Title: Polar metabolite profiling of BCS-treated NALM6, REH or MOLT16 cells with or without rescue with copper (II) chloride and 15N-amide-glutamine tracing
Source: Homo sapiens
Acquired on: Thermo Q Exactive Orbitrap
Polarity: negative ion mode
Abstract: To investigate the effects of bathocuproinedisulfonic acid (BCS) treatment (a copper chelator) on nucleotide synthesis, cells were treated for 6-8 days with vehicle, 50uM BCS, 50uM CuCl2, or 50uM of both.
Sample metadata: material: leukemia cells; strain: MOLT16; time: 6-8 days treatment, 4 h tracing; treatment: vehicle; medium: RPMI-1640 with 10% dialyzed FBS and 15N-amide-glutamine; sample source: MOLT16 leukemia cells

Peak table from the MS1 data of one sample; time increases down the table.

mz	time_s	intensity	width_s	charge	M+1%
754.732	1182	2.0e5	8	-	-
807.715	1182	1.5e5	8	-	-
522.807	1184	4.9e5	11	1	7
562.800	1184	2.9e5	11	1	8
656.755	1184	1.7e5	7	1	35
416.843	1184	1.7e6	11	1	6
350.871	1184	1.4e6	15	1	3
456.835	1184	8.2e5	12	1	6
856.674	1184	2.8e5	9	1	19
383.857	1184	2.2e5	9	1	18
689.741	1184	2.0e5	6	1	23
962.639	1184	1.9e5	9	-	-
636.759	1184	1.8e5	8	1	23
762.719	1184	1.7e5	8	-	-
575.790	1184	1.6e5	7	-	-
709.737	1184	1.5e5	9	-	-
742.721	1184	1.4e5	8	-	-
310.878	1185	1.8e6	15	-	-
424.830	1185	3.1e5	9	1	31
363.861	1185	2.9e5	9	1	14
750.710	1185	2.3e5	9	-	-
644.746	1187	3.2e5	9	1	27
660.720	1187	2.3e5	9	1	26
578.774	1187	2.2e5	9	1	12
872.648	1187	2.0e5	9	-	-
472.809	1188	5.3e5	12	1	5
538.781	1188	4.1e5	11	1	6
432.817	1189	1.1e6	12	1	9
766.684	1189	2.0e5	9	-	-
594.748	1189	1.7e5	11	-	-
652.733	1189	1.5e5	6	-	-
371.847	1189	1.5e5	9	-	-
284.899	1189	1.4e5	14	-	-
440.804	1191	1.6e5	11	1	46
782.658	1192	1.4e5	9	1	37
